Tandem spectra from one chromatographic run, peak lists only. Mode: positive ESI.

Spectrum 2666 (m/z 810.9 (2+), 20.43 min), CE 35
{1223.6, 5}  {1222.6, 6}  {1221.5, 10}  {1166.6, 4}  {1165.6, 10}  {1164.6, 18}  {1066.5, 7}  {1065.5, 7}  {995.6, 3}  {994.5, 5}  {794.8, 2}  {794.0, 2}  {793.2, 8}  {789.2, 3}  {788.2, 27}  {764.3, 2}  {738.3, 2}  {737.6, 15}  {736.7, 100}  {728.1, 5}  {727.2, 2}  {722.7, 21}  {682.1, 2}  {681.1, 17}  {680.1, 70}  {672.2, 2}  {671.2, 5}  {667.1, 5}  {666.1, 19}  {657.7, 2}  {612.0, 2}  {538.5, 1}  {456.3, 2}  {439.3, 3}  {421.3, 2}  {308.2, 4}

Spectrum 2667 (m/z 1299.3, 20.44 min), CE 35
{1279.8, 1}  {1138.1, 15}  {1137.0, 34}  {1109.5, 2}  {975.1, 2}  {846.2, 3}  {845.0, 18}  {817.1, 1}  {809.4, 1}  {684.2, 17}  {683.1, 100}  {665.3, 1}  {656.2, 3}  {655.2, 9}  {637.2, 2}  {623.3, 2}  {609.3, 2}  {605.3, 2}  {577.2, 2}  {559.5, 1}  {509.1, 1}  {491.0, 3}  {463.2, 3}  {431.2, 8}  {403.2, 2}  {387.1, 7}  {386.1, 1}

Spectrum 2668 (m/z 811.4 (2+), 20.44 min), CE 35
{1223.7, 3}  {1222.7, 10}  {1221.6, 14}  {1166.6, 9}  {1165.6, 17}  {1164.6, 31}  {1067.6, 3}  {1066.5, 5}  {1065.5, 11}  {995.6, 3}  {994.6, 8}  {794.1, 5}  {793.3, 10}  {789.0, 6}  {788.2, 30}  {738.1, 10}  {737.1, 76}  {736.4, 96}  {728.7, 3}  {727.7, 10}  {723.6, 7}  {722.7, 24}  {682.6, 2}  {681.6, 6}  {681.0, 11}  {680.1, 100}  {671.6, 3}  {667.2, 3}  {666.5, 10}  {665.8, 13}  {658.6, 2}  {609.4, 2}  {538.3, 3}  {456.3, 3}  {421.3, 3}  {308.3, 5}

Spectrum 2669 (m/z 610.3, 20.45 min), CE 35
{593.5, 2}  {592.4, 5}  {591.4, 3}  {579.4, 2}  {578.3, 9}  {577.3, 24}  {450.3, 3}  {449.3, 24}  {448.3, 100}  {437.3, 3}  {436.2, 12}  {434.3, 3}  {413.4, 1}  {404.4, 2}  {399.2, 5}  {398.3, 23}  {397.2, 96}  {395.4, 3}  {380.3, 2}  {369.2, 2}  {368.3, 10}  {367.3, 2}  {366.3, 7}  {365.2, 14}  {354.4, 2}  {353.2, 1}  {348.2, 3}  {338.4, 1}  {337.3, 1}  {236.2, 9}  {224.2, 3}  {204.3, 1}  {196.2, 2}  {195.0, 17}  {192.2, 3}  {174.2, 2}

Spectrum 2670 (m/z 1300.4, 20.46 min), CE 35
{1272.2, 2}  {1271.0, 4}  {1255.3, 1}  {1156.9, 1}  {1139.2, 6}  {1138.2, 10}  {1137.1, 36}  {1136.4, 2}  {1109.4, 2}  {1101.1, 1}  {1094.5, 1}  {975.0, 4}  {846.0, 5}  {845.0, 26}  {828.6, 2}  {817.0, 2}  {685.4, 7}  {684.2, 36}  {683.1, 100}  {665.1, 2}  {656.3, 7}  {655.1, 17}  {638.6, 2}  {637.3, 2}  {623.2, 2}  {609.3, 4}  {605.3, 3}  {577.3, 2}  {491.0, 2}  {463.1, 2}  {459.3, 4}  {432.1, 2}  {431.2, 6}  {405.4, 1}  {402.9, 2}  {387.0, 3}

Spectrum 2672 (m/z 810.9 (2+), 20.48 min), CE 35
{1358.7, 2}  {1223.7, 3}  {1222.6, 5}  {1221.5, 9}  {1166.7, 4}  {1165.6, 13}  {1164.6, 18}  {1136.8, 2}  {1066.6, 4}  {1065.5, 7}  {995.5, 3}  {994.4, 5}  {794.8, 1}  {793.6, 6}  {792.9, 3}  {789.1, 3}  {788.2, 16}  {780.1, 2}  {737.6, 19}  {736.6, 100}  {728.6, 2}  {727.7, 6}  {723.2, 11}  {722.4, 7}  {682.4, 2}  {681.1, 12}  {680.1, 59}  {679.0, 1}  {671.4, 2}  {667.0, 3}  {666.1, 17}  {611.8, 2}  {555.5, 1}  {538.3, 2}  {456.3, 1}  {308.3, 3}

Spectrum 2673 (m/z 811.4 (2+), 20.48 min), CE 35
{1358.7, 2}  {1223.8, 2}  {1222.7, 6}  {1221.6, 9}  {1166.7, 3}  {1165.6, 10}  {1164.6, 15}  {1136.8, 2}  {1067.6, 1}  {1066.7, 5}  {1065.5, 9}  {995.6, 3}  {994.5, 5}  {795.1, 2}  {794.5, 2}  {793.6, 7}  {792.9, 2}  {789.6, 2}  {788.6, 13}  {787.9, 8}  {738.3, 5}  {737.5, 18}  {736.7, 100}  {736.0, 4}  {728.5, 2}  {727.7, 6}  {723.8, 4}  {722.7, 15}  {681.1, 11}  {680.1, 56}  {666.6, 10}  {665.9, 9}  {538.4, 3}  {456.3, 2}  {439.1, 2}  {308.4, 4}

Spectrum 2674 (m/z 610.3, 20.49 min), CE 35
{593.3, 2}  {592.3, 4}  {591.4, 3}  {579.3, 2}  {578.4, 9}  {577.4, 26}  {560.4, 1}  {450.4, 5}  {449.3, 24}  {448.2, 100}  {437.3, 3}  {436.3, 13}  {434.3, 3}  {413.3, 2}  {404.3, 2}  {399.4, 2}  {398.3, 24}  {397.4, 95}  {396.7, 11}  {395.5, 3}  {381.2, 1}  {380.2, 2}  {369.2, 3}  {368.3, 12}  {366.3, 4}  {365.3, 14}  {348.3, 2}  {336.3, 2}  {236.2, 6}  {224.2, 3}  {214.4, 1}  {204.2, 1}  {196.2, 2}  {195.1, 17}  {192.2, 3}  {174.1, 3}

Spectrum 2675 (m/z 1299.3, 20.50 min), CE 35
{1271.0, 7}  {1256.5, 2}  {1247.9, 8}  {1201.4, 2}  {1153.5, 1}  {1138.0, 11}  {1137.0, 36}  {1109.1, 3}  {1093.3, 2}  {1081.4, 3}  {1006.8, 1}  {974.2, 3}  {870.9, 3}  {845.9, 6}  {845.0, 16}  {828.3, 1}  {817.3, 2}  {781.4, 1}  {684.3, 17}  {683.2, 100}  {665.5, 2}  {655.2, 17}  {623.1, 3}  {611.1, 1}  {609.2, 2}  {605.1, 3}  {577.4, 2}  {491.2, 2}  {464.3, 2}  {463.3, 3}  {459.2, 3}  {437.2, 1}  {431.1, 8}  {403.3, 3}  {387.3, 4}  {376.2, 2}

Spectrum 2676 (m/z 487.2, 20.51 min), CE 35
{477.1, 79}  {476.2, 30}  {473.3, 58}  {471.3, 15}  {470.6, 40}  {469.4, 100}  {468.4, 61}  {467.3, 90}  {462.2, 70}  {461.1, 34}  {450.4, 51}  {443.4, 6}  {437.5, 18}  {409.3, 11}  {391.8, 7}  {390.8, 59}  {388.6, 24}  {370.3, 6}  {359.1, 13}  {350.1, 9}  {340.3, 17}  {337.3, 46}  {325.3, 42}  {323.3, 12}  {304.4, 18}  {298.3, 10}  {293.7, 10}  {293.0, 59}  {275.2, 12}  {272.4, 7}  {237.4, 6}  {236.0, 14}  {210.3, 16}  {184.1, 65}  {176.3, 8}  {165.8, 17}

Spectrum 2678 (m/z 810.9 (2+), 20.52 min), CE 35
{1223.6, 2}  {1222.7, 12}  {1221.6, 16}  {1167.5, 3}  {1166.4, 5}  {1165.6, 17}  {1164.6, 32}  {1136.6, 3}  {1067.5, 2}  {1066.4, 4}  {1065.5, 13}  {995.4, 5}  {994.5, 6}  {794.2, 5}  {793.1, 14}  {789.2, 6}  {788.1, 25}  {769.3, 2}  {738.2, 9}  {737.0, 93}  {736.4, 100}  {728.7, 5}  {727.8, 11}  {723.6, 7}  {722.7, 29}  {682.2, 4}  {681.0, 16}  {680.1, 99}  {671.6, 7}  {667.1, 8}  {666.1, 21}  {538.3, 4}  {456.3, 4}  {439.3, 3}  {396.2, 2}  {308.2, 4}

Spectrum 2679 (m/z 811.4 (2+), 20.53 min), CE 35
{1223.6, 5}  {1222.6, 9}  {1221.6, 14}  {1166.6, 7}  {1165.5, 22}  {1164.5, 34}  {1136.7, 3}  {1067.7, 3}  {1066.6, 8}  {1065.5, 13}  {995.6, 3}  {994.6, 8}  {794.3, 5}  {793.4, 14}  {792.7, 4}  {789.1, 7}  {788.1, 27}  {764.5, 3}  {738.0, 6}  {737.1, 100}  {736.4, 91}  {727.7, 8}  {723.6, 5}  {722.7, 26}  {682.2, 4}  {681.0, 16}  {680.1, 92}  {679.3, 4}  {671.6, 5}  {667.1, 3}  {666.1, 29}  {657.6, 5}  {538.3, 5}  {456.3, 3}  {421.4, 3}  {308.3, 9}

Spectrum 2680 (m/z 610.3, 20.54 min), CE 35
{593.4, 3}  {592.4, 5}  {591.3, 2}  {580.2, 1}  {579.2, 2}  {578.3, 6}  {577.4, 26}  {450.4, 4}  {449.3, 24}  {448.3, 93}  {437.4, 2}  {436.3, 14}  {435.6, 2}  {434.3, 3}  {413.3, 2}  {404.3, 2}  {399.5, 4}  {398.3, 23}  {397.3, 100}  {395.3, 2}  {380.6, 2}  {369.3, 4}  {368.2, 10}  {367.2, 1}  {366.3, 3}  {365.3, 10}  {348.3, 2}  {336.3, 1}  {333.3, 2}  {254.1, 2}  {242.2, 1}  {236.2, 8}  {224.3, 2}  {196.2, 1}  {195.1, 16}  {174.2, 4}

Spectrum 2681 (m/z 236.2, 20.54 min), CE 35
{192.2, 1}  {87.2, 5}  {86.0, 100}

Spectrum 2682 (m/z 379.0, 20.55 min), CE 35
{312.0, 29}  {311.0, 15}  {310.0, 100}

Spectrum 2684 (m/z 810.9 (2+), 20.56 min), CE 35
{1358.6, 2}  {1223.8, 2}  {1222.6, 6}  {1221.7, 10}  {1166.6, 6}  {1165.5, 15}  {1164.5, 17}  {1137.9, 2}  {1067.5, 1}  {1066.5, 5}  {1065.6, 8}  {995.5, 2}  {994.5, 6}  {794.5, 3}  {793.6, 5}  {792.9, 5}  {789.0, 3}  {788.1, 15}  {737.6, 19}  {736.7, 100}  {728.8, 3}  {727.8, 8}  {723.6, 5}  {722.7, 16}  {681.1, 13}  {680.1, 64}  {679.2, 2}  {671.4, 2}  {666.6, 9}  {665.8, 10}  {657.9, 2}  {538.5, 1}  {456.4, 1}  {439.3, 2}  {421.3, 2}  {308.2, 4}

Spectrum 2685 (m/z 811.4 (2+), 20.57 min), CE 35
{1223.7, 3}  {1222.7, 7}  {1221.7, 12}  {1166.6, 6}  {1165.6, 21}  {1164.6, 22}  {1066.6, 8}  {1065.5, 11}  {1037.6, 2}  {995.5, 5}  {994.5, 7}  {794.6, 3}  {793.9, 8}  {793.2, 10}  {789.6, 4}  {788.6, 16}  {787.9, 12}  {738.4, 3}  {737.6, 27}  {737.0, 60}  {736.4, 100}  {728.5, 5}  {727.7, 7}  {723.6, 4}  {722.7, 23}  {688.9, 2}  {681.1, 22}  {680.1, 85}  {667.0, 6}  {666.2, 25}  {611.6, 3}  {456.2, 4}  {439.2, 2}  {421.4, 3}  {396.4, 2}  {308.2, 5}

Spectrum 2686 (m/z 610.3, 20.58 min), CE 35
{593.5, 1}  {592.4, 3}  {591.5, 2}  {579.4, 2}  {578.4, 9}  {577.3, 22}  {450.3, 3}  {449.3, 18}  {448.3, 98}  {437.3, 3}  {436.3, 11}  {434.3, 2}  {413.3, 3}  {404.3, 2}  {399.3, 5}  {398.3, 21}  {397.2, 100}  {395.3, 3}  {381.4, 1}  {380.4, 2}  {369.2, 3}  {368.2, 10}  {367.3, 1}  {366.3, 6}  {365.2, 13}  {348.3, 2}  {337.4, 2}  {336.5, 2}  {237.2, 2}  {236.2, 12}  {224.2, 3}  {215.2, 1}  {196.2, 2}  {195.2, 15}  {192.1, 2}  {174.2, 3}

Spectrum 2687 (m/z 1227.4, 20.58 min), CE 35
{1196.1, 3}  {1195.1, 5}  {1184.2, 20}  {1183.1, 46}  {1152.3, 60}  {1151.2, 100}  {990.2, 1}  {989.3, 4}  {697.2, 5}

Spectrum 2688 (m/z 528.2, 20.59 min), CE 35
{497.3, 29}  {496.3, 100}  {479.3, 5}  {478.3, 11}

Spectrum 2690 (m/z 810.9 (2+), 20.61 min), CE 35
{1222.6, 8}  {1221.6, 11}  {1166.7, 6}  {1165.6, 19}  {1164.6, 29}  {1137.6, 2}  {1136.6, 3}  {1067.5, 3}  {1066.5, 6}  {1065.6, 13}  {994.5, 6}  {794.0, 4}  {793.2, 12}  {788.2, 25}  {780.4, 3}  {738.1, 6}  {737.1, 92}  {736.3, 100}  {727.8, 9}  {724.0, 3}  {723.1, 14}  {722.3, 15}  {680.6, 54}  {679.8, 54}  {672.2, 2}  {671.4, 3}  {666.6, 16}  {665.8, 19}  {664.3, 2}  {539.5, 2}  {538.2, 4}  {456.2, 2}  {439.3, 2}  {421.4, 2}  {364.1, 2}  {308.2, 6}

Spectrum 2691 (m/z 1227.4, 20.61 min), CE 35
{1196.2, 3}  {1195.2, 6}  {1184.2, 18}  {1183.2, 40}  {1152.2, 47}  {1151.2, 100}  {990.1, 1}  {989.1, 3}  {698.3, 1}  {697.3, 4}  {535.2, 2}

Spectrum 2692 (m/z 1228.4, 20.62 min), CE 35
{1197.0, 1}  {1196.1, 2}  {1195.2, 6}  {1185.2, 7}  {1184.1, 22}  {1183.1, 49}  {1153.3, 14}  {1152.2, 56}  {1151.2, 100}  {990.1, 1}  {989.1, 2}  {698.4, 1}  {697.2, 4}  {535.3, 1}

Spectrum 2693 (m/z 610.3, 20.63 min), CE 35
{593.6, 1}  {592.4, 3}  {591.4, 3}  {579.4, 2}  {578.3, 11}  {577.3, 23}  {560.4, 2}  {450.3, 4}  {449.3, 21}  {448.3, 100}  {437.3, 2}  {436.3, 13}  {435.6, 2}  {434.3, 2}  {413.3, 2}  {399.3, 4}  {398.4, 22}  {397.3, 86}  {396.6, 13}  {395.3, 2}  {381.3, 2}  {380.4, 2}  {369.4, 3}  {368.2, 10}  {366.4, 4}  {365.2, 11}  {348.4, 2}  {337.3, 2}  {336.2, 2}  {236.1, 9}  {224.2, 4}  {215.3, 1}  {196.1, 2}  {195.2, 15}  {192.2, 3}  {174.1, 3}

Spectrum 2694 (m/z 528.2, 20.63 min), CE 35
{497.3, 31}  {496.3, 100}  {479.4, 5}  {478.3, 10}

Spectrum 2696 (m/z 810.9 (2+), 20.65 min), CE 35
{1358.6, 2}  {1223.7, 2}  {1222.7, 5}  {1221.7, 9}  {1181.9, 2}  {1166.7, 3}  {1165.6, 14}  {1164.6, 21}  {1066.5, 5}  {1065.5, 11}  {995.5, 4}  {994.5, 8}  {794.1, 4}  {793.2, 7}  {788.6, 13}  {787.9, 9}  {787.1, 2}  {780.2, 2}  {779.2, 2}  {737.6, 23}  {736.6, 100}  {728.3, 3}  {727.6, 6}  {724.1, 2}  {723.1, 13}  {722.4, 13}  {681.6, 6}  {680.6, 37}  {679.8, 27}  {670.9, 2}  {667.0, 5}  {666.1, 21}  {538.2, 3}  {456.2, 2}  {439.2, 2}  {308.2, 4}

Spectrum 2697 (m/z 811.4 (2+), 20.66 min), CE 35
{1358.8, 2}  {1223.7, 5}  {1222.7, 9}  {1221.6, 14}  {1166.7, 5}  {1165.7, 15}  {1164.7, 30}  {1136.6, 3}  {1067.4, 3}  {1066.5, 5}  {1065.5, 12}  {995.6, 3}  {994.5, 7}  {794.1, 7}  {793.2, 15}  {789.1, 9}  {788.1, 22}  {738.0, 11}  {737.1, 100}  {736.4, 91}  {728.5, 6}  {727.6, 8}  {723.6, 6}  {722.7, 23}  {681.6, 9}  {680.6, 51}  {679.9, 49}  {671.2, 3}  {667.0, 4}  {666.1, 27}  {626.5, 3}  {555.4, 4}  {456.3, 3}  {439.2, 3}  {421.3, 3}  {308.3, 4}

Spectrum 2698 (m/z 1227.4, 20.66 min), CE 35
{1196.2, 4}  {1195.3, 3}  {1194.5, 2}  {1189.0, 2}  {1184.2, 13}  {1183.2, 58}  {1157.0, 1}  {1152.3, 53}  {1151.3, 100}  {1137.5, 2}  {990.0, 3}  {851.7, 1}  {697.2, 2}  {536.7, 1}

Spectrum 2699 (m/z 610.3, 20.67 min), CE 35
{593.4, 2}  {592.3, 3}  {591.3, 2}  {579.4, 2}  {578.3, 9}  {577.4, 23}  {560.3, 2}  {450.3, 2}  {449.3, 22}  {448.3, 96}  {437.2, 3}  {436.3, 10}  {435.6, 2}  {434.3, 2}  {413.4, 2}  {399.3, 4}  {398.3, 26}  {397.3, 100}  {396.5, 8}  {395.4, 2}  {381.4, 2}  {380.2, 2}  {369.4, 3}  {368.1, 10}  {366.4, 6}  {365.3, 12}  {354.2, 2}  {348.4, 2}  {337.3, 2}  {336.2, 2}  {236.3, 7}  {224.3, 2}  {196.1, 1}  {195.1, 14}  {192.2, 2}  {174.1, 4}

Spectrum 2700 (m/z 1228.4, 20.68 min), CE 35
{1201.7, 2}  {1196.2, 2}  {1195.0, 10}  {1188.8, 2}  {1188.1, 6}  {1185.3, 11}  {1184.3, 19}  {1183.1, 39}  {1168.4, 1}  {1153.6, 4}  {1153.0, 8}  {1152.2, 45}  {1151.2, 100}  {1079.5, 2}  {1048.7, 1}  {1047.6, 2}  {990.2, 4}  {989.1, 2}  {970.2, 1}  {919.4, 1}  {903.4, 1}  {893.3, 1}  {859.5, 2}  {810.4, 1}  {774.6, 4}  {772.1, 1}  {760.7, 2}  {713.4, 1}  {698.4, 4}  {697.0, 2}  {626.5, 1}  {535.2, 2}

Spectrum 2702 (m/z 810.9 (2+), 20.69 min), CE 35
{1223.6, 2}  {1222.6, 4}  {1221.6, 8}  {1166.6, 5}  {1165.5, 12}  {1164.6, 18}  {1136.6, 1}  {1066.6, 4}  {1065.5, 8}  {995.6, 2}  {994.5, 5}  {794.0, 5}  {793.3, 7}  {789.1, 4}  {788.2, 14}  {780.5, 1}  {779.3, 2}  {764.5, 1}  {738.6, 1}  {737.6, 20}  {736.6, 100}  {728.5, 2}  {727.8, 8}  {723.2, 8}  {722.4, 9}  {713.8, 1}  {681.5, 3}  {680.5, 36}  {679.8, 27}  {671.1, 1}  {667.1, 3}  {666.2, 17}  {456.3, 2}  {439.3, 1}  {421.3, 1}  {308.2, 3}

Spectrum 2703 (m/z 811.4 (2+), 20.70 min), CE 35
{1359.7, 1}  {1224.8, 2}  {1223.7, 3}  {1222.6, 4}  {1221.6, 7}  {1166.6, 4}  {1165.5, 11}  {1164.5, 17}  {1067.6, 2}  {1066.5, 4}  {1065.5, 8}  {995.5, 2}  {994.5, 4}  {794.1, 5}  {793.3, 8}  {789.5, 2}  {788.6, 13}  {787.9, 10}  {738.5, 2}  {737.6, 18}  {736.6, 100}  {728.2, 6}  {727.4, 3}  {723.6, 5}  {722.7, 15}  {681.5, 5}  {680.6, 30}  {679.9, 34}  {671.2, 2}  {667.2, 4}  {666.1, 16}  {657.5, 2}  {611.5, 1}  {538.2, 2}  {456.3, 2}  {308.2, 3}

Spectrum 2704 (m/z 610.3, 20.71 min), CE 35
{593.3, 2}  {592.4, 3}  {591.4, 2}  {579.4, 2}  {578.3, 10}  {577.3, 23}  {560.4, 2}  {450.3, 4}  {449.3, 24}  {448.2, 97}  {437.2, 3}  {436.2, 12}  {435.6, 4}  {434.3, 3}  {413.3, 1}  {404.2, 2}  {399.4, 6}  {398.3, 26}  {397.3, 100}  {396.4, 6}  {395.2, 4}  {380.2, 2}  {369.2, 3}  {368.2, 11}  {366.4, 5}  {365.2, 15}  {348.3, 2}  {337.2, 1}  {336.3, 2}  {288.3, 1}  {236.1, 9}  {224.1, 3}  {196.1, 1}  {195.2, 15}  {192.1, 2}  {174.2, 4}

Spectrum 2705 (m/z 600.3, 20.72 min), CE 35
{582.3, 1}  {504.3, 24}  {503.4, 100}  {502.4, 4}

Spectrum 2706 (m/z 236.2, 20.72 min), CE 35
{192.1, 2}  {87.0, 6}  {86.0, 100}

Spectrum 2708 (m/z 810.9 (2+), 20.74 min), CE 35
{1223.6, 2}  {1222.6, 9}  {1221.6, 10}  {1167.3, 4}  {1166.5, 4}  {1165.6, 18}  {1164.6, 30}  {1147.6, 2}  {1136.7, 3}  {1067.5, 2}  {1066.6, 7}  {1065.5, 14}  {995.6, 4}  {994.4, 9}  {794.6, 3}  {793.4, 11}  {789.1, 5}  {788.1, 26}  {781.6, 3}  {780.5, 3}  {737.2, 75}  {736.4, 100}  {727.8, 10}  {723.5, 6}  {722.7, 28}  {681.1, 24}  {680.1, 93}  {671.4, 2}  {666.5, 22}  {665.8, 12}  {658.0, 2}  {538.3, 3}  {456.4, 4}  {439.3, 4}  {421.3, 2}  {308.2, 5}

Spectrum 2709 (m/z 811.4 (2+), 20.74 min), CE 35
{1224.7, 2}  {1223.6, 2}  {1222.6, 4}  {1221.8, 7}  {1166.6, 3}  {1165.6, 13}  {1164.6, 21}  {1066.5, 4}  {1065.5, 8}  {995.6, 3}  {994.5, 4}  {794.7, 2}  {793.5, 11}  {789.1, 5}  {788.5, 7}  {787.9, 10}  {779.5, 2}  {737.6, 26}  {736.6, 100}  {728.6, 2}  {727.8, 6}  {723.6, 6}  {722.7, 18}  {681.0, 15}  {680.1, 52}  {671.6, 3}  {667.5, 2}  {666.6, 12}  {665.9, 10}  {657.4, 1}  {626.3, 2}  {538.4, 2}  {456.4, 2}  {439.2, 2}  {421.3, 2}  {308.3, 3}

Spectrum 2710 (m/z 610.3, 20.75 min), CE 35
{594.3, 1}  {593.4, 2}  {592.5, 4}  {591.4, 3}  {578.4, 7}  {577.3, 17}  {560.3, 2}  {450.4, 3}  {449.3, 21}  {448.3, 89}  {437.2, 2}  {436.2, 14}  {434.3, 4}  {399.2, 2}  {398.3, 21}  {397.3, 100}  {395.4, 2}  {381.1, 1}  {380.3, 2}  {369.4, 2}  {368.2, 12}  {366.3, 4}  {365.2, 12}  {353.3, 2}  {348.3, 2}  {337.3, 2}  {336.3, 3}  {322.3, 1}  {254.2, 1}  {236.3, 7}  {235.6, 1}  {224.3, 3}  {201.2, 1}  {196.2, 2}  {195.2, 15}  {174.3, 2}

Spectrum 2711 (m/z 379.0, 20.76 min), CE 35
{312.0, 29}  {311.0, 10}  {310.0, 100}

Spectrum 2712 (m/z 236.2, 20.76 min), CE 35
{87.0, 7}  {86.0, 100}

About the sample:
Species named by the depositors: Solanum melongena
Instrument: LTQ-FT (Thermo Fisher Scientific)
This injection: cultivar: Senryounigou; organism: Solanum melongena; tissue: fruit
Project: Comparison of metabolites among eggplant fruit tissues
